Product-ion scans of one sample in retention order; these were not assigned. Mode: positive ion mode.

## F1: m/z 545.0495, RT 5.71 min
133.086:63 138.031:29 144.076:36 161.044:23 166.088:34 174.071:25 177.111:59 189.040:31 233.070:51 277.094:36 437.235:35 543.298:62 543.543:74 545.048:100

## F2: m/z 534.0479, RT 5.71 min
102.067:23 124.080:24 133.086:100 144.075:69 146.090:19 152.058:20 166.089:51 175.083:18 177.112:68 188.099:24 525.287:23 532.288:31 532.540:33 534.043:27

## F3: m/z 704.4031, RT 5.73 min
129.102:31 133.085:88 134.087:31 144.075:52 146.093:58 166.090:53 188.101:39 209.092:36 215.140:36 221.136:32 485.783:31 644.017:39 702.055:83 702.384:100

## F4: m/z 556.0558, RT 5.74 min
102.067:26 131.060:22 133.086:64 144.075:61 145.015:24 166.088:37 177.112:53 188.102:40 196.085:31 233.068:31 419.218:22 554.300:68 554.554:80 556.060:100

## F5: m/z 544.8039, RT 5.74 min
102.066:41 124.079:54 131.056:15 133.085:100 144.076:28 146.093:18 152.061:17 166.088:32 174.071:38 177.112:66 196.083:21 233.070:17 251.078:16 543.298:30

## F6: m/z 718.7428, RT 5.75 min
102.065:17 133.085:50 144.074:26 155.095:19 166.090:27 169.133:17 177.109:88 188.101:17 199.103:21 210.117:26 232.127:19 716.724:16 717.060:24 718.732:100

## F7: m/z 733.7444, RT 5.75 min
124.080:18 133.086:21 144.076:31 146.095:16 166.087:21 177.111:32 188.104:33 210.113:12 221.137:11 644.007:15 731.416:22 731.739:29 732.074:35 733.742:100

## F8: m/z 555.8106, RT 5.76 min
102.067:57 124.080:34 133.086:100 137.062:21 144.076:57 146.091:25 166.090:40 177.110:69 178.117:15 188.101:18 196.082:17 221.138:24 232.128:16 555.803:63

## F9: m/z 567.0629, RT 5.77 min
131.059:25 133.085:82 144.076:68 166.088:61 174.073:26 177.111:57 188.104:49 196.084:25 210.117:45 221.136:37 277.094:25 565.307:73 565.556:48 567.062:100

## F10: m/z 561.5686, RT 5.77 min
124.081:30 133.085:98 144.075:60 146.092:20 152.060:23 155.098:21 166.088:59 174.074:20 175.085:21 177.111:100 188.099:37 349.179:22 393.203:20 481.264:19

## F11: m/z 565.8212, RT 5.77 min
102.066:35 124.078:36 133.086:100 138.030:28 144.075:71 146.090:36 166.088:51 174.074:25 177.111:83 182.056:22 188.101:39 210.113:43 221.138:22 331.170:23

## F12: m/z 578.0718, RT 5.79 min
102.067:18 124.082:21 133.085:58 144.076:68 152.058:15 166.089:45 177.111:54 188.101:30 196.085:18 221.135:27 233.068:19 576.311:35 576.562:37 578.070:100

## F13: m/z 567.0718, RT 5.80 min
102.066:26 124.081:39 133.085:100 144.076:19 146.094:18 155.097:18 166.090:27 174.069:12 177.111:54 210.115:12 221.138:15 232.127:12 525.291:12 565.558:17

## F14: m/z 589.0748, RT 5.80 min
131.057:20 133.087:54 144.077:57 166.089:32 177.112:37 188.103:17 210.111:16 218.094:13 221.137:24 232.128:22 233.070:13 587.322:48 587.569:25 589.073:100

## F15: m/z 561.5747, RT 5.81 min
102.067:41 124.080:28 133.086:100 144.076:63 146.095:34 155.098:27 175.085:42 177.111:72 196.082:29 210.116:29 262.126:35 305.152:28 393.211:34 481.260:31

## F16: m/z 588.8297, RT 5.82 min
102.066:35 124.080:35 131.059:28 133.085:90 137.063:34 144.077:58 166.087:52 174.071:31 177.111:57 188.100:30 232.127:24 569.308:31 587.320:25 588.822:100

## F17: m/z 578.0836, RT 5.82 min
102.068:34 124.080:25 133.085:100 144.075:23 146.093:21 155.096:13 161.045:14 166.089:17 177.110:60 221.136:13 233.074:13 576.313:23 576.567:16 578.075:42

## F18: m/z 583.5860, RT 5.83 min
102.065:57 124.081:45 131.059:25 133.085:100 144.076:67 146.093:34 166.089:43 168.107:27 177.111:87 178.119:19 188.101:48 210.113:27 221.136:38 393.210:19

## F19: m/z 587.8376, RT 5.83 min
102.067:75 124.079:52 133.085:100 144.076:50 146.093:26 155.098:35 166.087:33 174.073:33 177.111:82 188.105:32 221.134:17 233.069:17 254.142:18 262.124:18

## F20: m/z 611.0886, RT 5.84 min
102.066:9 133.086:24 139.033:7 144.076:25 166.089:18 177.110:26 188.103:18 210.114:13 218.099:9 221.137:12 232.126:7 609.334:24 609.583:31 611.088:100

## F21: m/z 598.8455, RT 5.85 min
102.066:66 124.080:60 131.060:20 133.085:100 144.076:80 146.094:39 166.088:43 168.106:28 177.111:91 188.102:45 199.095:22 221.137:26 232.130:32 569.318:21

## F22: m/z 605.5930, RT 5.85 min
102.067:35 124.080:24 131.059:25 133.085:100 138.032:19 144.076:85 146.092:42 166.089:42 174.072:19 177.112:95 188.101:39 190.116:19 221.136:22 232.128:21

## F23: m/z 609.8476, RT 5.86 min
102.067:26 124.080:32 133.086:93 144.076:48 146.094:30 166.090:43 168.107:17 177.112:100 178.115:15 188.101:31 210.114:30 221.137:28 232.129:16 481.258:18

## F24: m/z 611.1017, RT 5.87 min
102.067:43 124.081:42 133.086:100 144.076:36 146.092:34 155.098:14 166.089:33 174.070:17 175.085:21 177.111:71 188.103:15 221.136:20 609.336:18 609.586:16

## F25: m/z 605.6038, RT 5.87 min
102.066:32 124.080:39 133.085:100 144.075:59 146.094:24 166.088:34 168.106:15 177.111:73 188.104:24 190.122:21 221.139:25 481.260:14 525.287:15 589.072:15

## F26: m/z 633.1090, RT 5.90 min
124.079:25 133.085:64 144.075:44 146.094:20 166.089:30 174.073:11 177.112:51 188.099:17 210.114:16 221.138:11 232.129:13 631.348:16 631.598:17 633.102:100

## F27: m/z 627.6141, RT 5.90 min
102.066:39 124.081:44 133.085:93 144.077:60 146.092:23 155.096:18 166.088:36 168.105:21 174.074:16 177.111:100 188.103:38 210.115:22 221.138:31 481.266:17

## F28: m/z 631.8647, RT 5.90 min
102.066:31 124.080:29 133.085:100 137.060:9 144.076:40 146.094:13 152.057:10 155.097:18 166.088:35 168.106:12 174.072:11 177.112:58 188.101:23 221.136:16

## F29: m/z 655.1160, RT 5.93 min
102.066:10 124.080:22 133.085:33 144.076:34 146.092:18 166.088:28 177.112:42 188.101:25 210.115:13 221.138:16 232.126:8 653.358:13 653.613:14 655.115:100

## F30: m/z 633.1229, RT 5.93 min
102.067:38 124.080:43 133.085:100 134.088:10 144.076:36 146.092:28 155.097:20 166.089:20 175.093:13 177.111:51 188.100:13 210.115:10 221.137:14 631.350:11

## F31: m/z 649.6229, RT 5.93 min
102.067:29 124.081:41 133.085:100 144.076:51 146.092:27 155.098:13 166.088:35 168.106:13 177.112:54 188.102:20 221.137:26 232.128:11 265.161:13 437.237:16

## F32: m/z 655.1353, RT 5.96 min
102.067:33 124.080:40 133.085:100 134.089:9 144.076:23 146.093:26 155.097:21 166.089:29 175.095:8 177.112:55 188.102:17 221.138:9 232.127:9 653.612:13

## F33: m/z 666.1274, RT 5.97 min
102.067:44 124.080:33 133.085:100 144.076:34 146.093:43 155.098:15 166.088:21 175.095:9 177.111:54 188.102:15 221.137:11 664.370:13 664.616:17 666.121:65

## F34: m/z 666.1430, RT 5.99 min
102.067:28 124.080:43 133.086:100 134.089:12 144.076:20 146.092:32 155.098:13 166.090:13 177.111:46 188.100:13 210.115:9 221.137:11 664.358:7 664.620:12

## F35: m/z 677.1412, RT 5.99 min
102.067:35 124.080:41 133.086:100 134.088:12 144.076:23 146.093:35 155.099:23 166.089:24 168.106:11 177.111:51 188.102:23 221.137:18 675.370:12 675.621:11

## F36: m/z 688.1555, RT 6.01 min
102.067:35 124.080:45 133.086:100 144.076:29 146.093:35 155.098:22 166.089:24 177.112:63 188.101:21 210.115:8 221.136:22 232.130:8 686.380:10 686.625:9

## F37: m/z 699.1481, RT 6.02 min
102.067:33 124.080:39 133.085:100 144.076:31 146.093:29 155.098:19 166.088:19 168.106:10 175.094:11 177.112:52 188.102:14 221.137:12 697.637:13 699.140:66

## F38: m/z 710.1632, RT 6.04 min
102.067:32 124.080:34 133.086:100 144.077:28 146.093:30 155.098:18 166.088:29 177.111:56 188.102:12 210.114:11 221.137:18 232.129:10 708.392:15 708.647:19

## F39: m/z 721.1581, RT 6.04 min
102.068:30 124.080:27 133.085:100 144.076:32 146.092:27 155.098:24 166.088:33 177.111:54 188.101:27 210.114:17 221.136:23 232.129:11 719.654:15 721.154:98

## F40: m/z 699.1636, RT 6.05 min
102.067:27 124.080:28 133.086:100 144.075:23 146.092:23 155.098:16 166.090:20 168.105:11 177.111:52 188.102:10 190.119:9 210.112:9 221.137:13 697.633:14

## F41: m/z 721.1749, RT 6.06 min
102.067:41 124.079:37 133.086:100 144.075:34 146.092:27 155.097:29 166.089:24 168.106:13 177.112:78 188.103:19 210.115:16 221.138:17 719.397:13 719.649:12

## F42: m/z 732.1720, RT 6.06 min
102.067:32 124.080:38 133.085:100 144.076:26 146.092:24 155.097:19 166.089:27 168.106:11 175.091:11 177.111:77 188.102:11 221.137:16 730.657:15 732.161:79

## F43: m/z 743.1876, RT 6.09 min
102.067:36 124.080:35 133.085:100 144.076:21 146.092:36 155.098:25 166.089:22 168.105:11 177.111:69 188.102:17 210.115:10 221.138:16 741.412:10 741.662:18

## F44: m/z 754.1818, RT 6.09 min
102.067:31 124.080:33 133.086:100 144.076:27 146.093:31 155.097:22 166.089:19 168.105:12 177.112:69 188.102:19 221.137:17 752.420:11 752.672:20 754.174:77

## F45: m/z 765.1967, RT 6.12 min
102.067:23 124.080:35 133.085:100 144.076:29 146.092:29 155.098:15 166.088:30 168.106:9 175.095:9 177.111:67 188.101:15 210.115:14 221.136:19 763.676:17

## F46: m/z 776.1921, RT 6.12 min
102.067:39 124.080:31 133.085:95 144.076:31 146.093:25 155.099:15 166.088:30 168.107:13 177.111:66 188.101:25 221.137:18 232.128:13 774.687:18 776.187:100

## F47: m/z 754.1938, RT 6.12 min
102.067:35 124.080:33 133.085:100 144.076:34 146.093:36 155.097:21 166.089:20 168.108:11 177.111:76 188.101:20 221.137:15 265.161:11 752.423:13 752.665:14

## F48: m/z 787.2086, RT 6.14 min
102.067:28 124.080:25 133.085:100 144.076:23 146.092:21 155.099:14 166.089:20 168.104:11 175.092:8 177.111:62 188.102:14 210.115:8 221.137:18 785.689:13

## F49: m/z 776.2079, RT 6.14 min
102.067:36 117.091:8 124.080:44 133.085:100 144.076:30 146.092:35 155.099:19 166.089:20 168.106:16 177.111:81 188.101:15 221.138:19 774.433:10 774.683:22

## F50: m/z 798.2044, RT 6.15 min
102.067:25 124.080:26 133.085:100 144.076:32 146.092:28 155.098:18 166.089:24 175.093:15 177.111:69 188.101:18 210.114:12 221.137:28 796.696:16 798.201:62

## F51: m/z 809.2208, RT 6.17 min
102.067:32 124.079:37 133.085:100 144.076:28 146.093:40 155.098:26 166.089:26 168.106:16 177.111:85 188.102:14 210.112:13 221.136:20 807.456:12 807.703:17

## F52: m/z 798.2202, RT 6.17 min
102.067:29 124.080:38 133.085:100 144.076:23 146.093:34 155.097:22 166.088:32 168.106:15 175.092:13 177.111:69 178.115:14 188.101:16 221.136:23 796.700:18

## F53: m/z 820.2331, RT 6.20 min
102.067:28 124.080:35 133.085:100 144.076:32 146.093:28 155.098:19 166.090:24 168.105:18 175.095:12 177.111:59 188.101:16 199.121:11 221.137:14 818.705:11

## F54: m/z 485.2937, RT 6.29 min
102.069:64 120.049:27 124.080:100 131.067:29 133.086:82 146.092:44 161.067:26 174.071:63 177.112:47 196.081:30 277.100:36 295.138:27 469.752:28 481.260:34

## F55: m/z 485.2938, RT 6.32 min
102.067:49 124.080:44 131.059:26 133.086:100 137.061:33 139.032:27 146.092:32 152.058:60 174.070:33 177.111:61 196.085:45 233.065:29 240.108:27 251.078:25

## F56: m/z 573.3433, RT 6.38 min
102.067:55 124.080:39 133.086:100 137.062:11 144.075:27 146.093:30 152.059:12 155.099:16 166.089:24 168.106:16 174.072:14 177.111:69 190.120:11 221.135:14

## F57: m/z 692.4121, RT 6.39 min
102.067:26 124.080:35 133.085:100 144.076:46 146.093:24 155.098:13 166.089:43 175.090:11 177.111:65 188.102:24 210.113:12 221.137:15 265.160:11 657.361:11

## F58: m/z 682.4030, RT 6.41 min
102.067:29 124.080:26 133.086:100 144.075:37 146.092:32 155.098:12 166.088:27 177.111:62 188.101:15 210.116:14 221.136:16 232.128:13 233.067:12 525.287:9

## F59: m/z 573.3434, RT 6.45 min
102.067:51 124.080:41 133.085:100 137.060:16 144.075:43 146.093:43 166.088:26 168.104:21 177.112:70 188.101:19 196.086:15 233.069:25 525.286:17 569.310:18

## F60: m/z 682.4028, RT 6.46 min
102.066:62 124.080:53 133.085:100 144.076:47 146.092:34 155.097:17 166.089:44 168.107:18 177.111:78 188.102:29 190.116:17 221.136:22 232.129:15 262.124:15

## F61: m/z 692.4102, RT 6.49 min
102.067:39 124.080:44 133.085:100 137.062:14 144.076:61 146.094:20 166.089:55 168.108:17 177.111:76 188.101:21 210.116:20 221.136:22 232.127:24 254.141:18

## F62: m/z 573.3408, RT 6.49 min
102.067:43 124.080:65 133.085:100 144.076:44 146.094:26 166.089:34 168.105:29 177.111:79 188.102:19 189.042:25 196.083:21 221.137:19 233.069:30 569.313:18

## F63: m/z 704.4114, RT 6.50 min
102.067:27 124.080:45 133.085:100 144.075:70 146.092:48 166.089:56 168.107:21 175.086:21 177.111:87 188.102:42 210.116:27 221.135:37 232.128:28 254.141:23

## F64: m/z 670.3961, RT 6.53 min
102.067:44 124.081:55 133.085:99 144.076:56 146.093:43 166.088:37 177.111:100 188.102:31 210.115:25 221.137:28 232.126:18 243.119:15 481.259:16 657.371:16

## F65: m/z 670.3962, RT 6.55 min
102.068:36 124.080:35 133.086:100 144.076:29 146.092:43 166.088:48 175.089:24 177.112:97 188.103:16 221.137:14 419.216:15 437.231:14 481.260:20 657.364:15

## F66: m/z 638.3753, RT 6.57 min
102.067:63 124.080:67 133.086:100 144.076:57 146.092:42 152.059:25 166.090:47 168.106:26 177.110:81 188.101:32 196.083:25 210.114:29 221.137:35 233.066:27

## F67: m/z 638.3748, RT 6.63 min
102.067:27 124.079:28 133.085:100 137.063:14 144.076:60 146.093:49 166.088:54 168.107:18 177.112:76 188.103:25 221.137:22 233.068:27 569.319:16 635.667:14

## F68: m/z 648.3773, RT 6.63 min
102.067:59 124.079:52 133.085:100 144.078:64 146.093:46 155.099:20 166.089:45 174.072:19 177.112:70 188.102:22 210.116:27 221.136:25 232.128:23 613.346:20

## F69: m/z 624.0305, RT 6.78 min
393.971:3 413.977:4 455.989:4 475.995:4 477.989:6 540.007:15 558.016:4 622.029:100

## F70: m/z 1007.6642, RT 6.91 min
120.082:100 129.101:90 173.126:47 216.097:86 242.151:49 259.104:45 356.145:62 477.239:46 716.442:47 716.939:53 823.507:43 824.010:46 840.373:49 940.053:45

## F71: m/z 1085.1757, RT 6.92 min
120.080:100 129.103:52 216.096:55 233.098:53 716.444:48 840.386:52 889.039:52 890.021:56 939.557:49 996.551:50 996.586:48 1047.106:71 1047.603:67 1048.635:48

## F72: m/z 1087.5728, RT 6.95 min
102.054:48 120.082:100 129.101:97 159.080:52 186.123:56 215.138:42 216.096:56 716.449:54 823.500:65 889.516:47 997.069:43 1047.109:44 1047.594:74 1047.604:57

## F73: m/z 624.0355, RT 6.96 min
393.971:4 455.986:4 475.996:3 477.991:8 540.008:15 558.018:5 622.030:100

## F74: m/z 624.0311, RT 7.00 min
393.969:4 475.995:3 477.986:6 540.005:13 558.017:6 622.029:100 624.032:4

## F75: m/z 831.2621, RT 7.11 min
120.080:100 129.103:87 187.144:54 198.084:34 199.070:33 205.100:37 215.135:54 216.095:35 259.106:57 286.140:32 716.447:38 772.983:32 824.013:30 824.499:32

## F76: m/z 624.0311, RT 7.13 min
475.990:4 477.989:6 540.006:12 558.014:5 622.028:100

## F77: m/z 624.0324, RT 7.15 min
393.969:5 413.980:3 415.970:3 455.984:4 475.992:5 477.989:6 540.004:15 558.017:5 622.029:100

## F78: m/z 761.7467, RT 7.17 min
120.080:62 129.101:100 136.076:32 167.080:22 195.087:34 216.130:21 231.096:26 287.138:24 309.176:21 356.165:20 386.202:20 439.689:20 502.903:24 749.399:22

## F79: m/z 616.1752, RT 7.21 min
256.898:7 315.087:7 338.952:9 392.036:8 429.933:8 493.260:7 498.158:11 533.053:8 557.161:68 558.172:19 584.296:8 588.957:7 614.186:14 616.175:100

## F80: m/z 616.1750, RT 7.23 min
112.152:2 167.086:2 284.889:2 319.194:2 466.490:2 477.946:2 498.149:2 555.175:2 556.155:4 557.163:44 558.165:14 559.168:4 614.179:13 616.174:100

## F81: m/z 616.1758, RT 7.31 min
498.154:4 555.158:3 556.166:2 557.163:47 558.165:14 559.168:4 614.179:9 616.175:100

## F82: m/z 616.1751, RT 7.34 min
498.150:3 499.147:2 543.144:2 555.167:3 557.161:43 558.166:11 559.170:5 560.166:1 614.177:8 616.176:100

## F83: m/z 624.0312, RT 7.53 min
393.970:4 413.976:4 475.994:4 477.991:6 540.004:12 558.014:3 622.029:100 624.035:4

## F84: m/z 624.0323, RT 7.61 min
455.989:3 475.995:4 477.989:6 540.006:14 541.006:3 558.017:4 622.029:100

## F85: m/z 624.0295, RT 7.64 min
393.971:4 475.995:3 477.990:6 540.005:14 558.017:5 622.030:100

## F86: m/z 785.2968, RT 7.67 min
120.078:43 129.102:100 159.072:48 162.090:25 185.049:28 187.072:29 200.109:26 213.083:39 215.134:36 217.071:25 217.096:25 331.166:26 549.680:27 716.936:26

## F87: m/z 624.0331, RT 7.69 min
393.970:3 475.993:4 477.988:5 540.005:14 558.016:7 622.028:100

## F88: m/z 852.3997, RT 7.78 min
120.082:13 129.102:19 159.113:11 185.093:11 193.100:8 270.189:9 301.130:9 316.148:10 437.192:100 438.196:43 439.195:13 500.282:8 555.703:8 687.371:8

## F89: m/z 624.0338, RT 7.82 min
393.970:4 455.987:3 475.993:4 477.988:5 540.006:13 558.016:5 622.030:100

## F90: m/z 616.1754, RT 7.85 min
140.024:5 144.075:5 208.122:5 311.704:6 413.726:5 427.979:6 469.512:5 497.002:5 498.169:6 557.165:46 558.168:24 559.155:10 614.181:16 616.174:100

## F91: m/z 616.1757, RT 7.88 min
125.092:6 247.005:6 307.150:6 330.027:6 367.661:6 407.451:7 460.465:8 498.149:9 557.163:63 558.165:27 559.149:11 567.394:6 614.186:7 616.174:100

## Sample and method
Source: Homo sapiens
Acquired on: maXis
Method: aqueous extract, maXis
Material: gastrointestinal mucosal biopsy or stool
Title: Human dataset
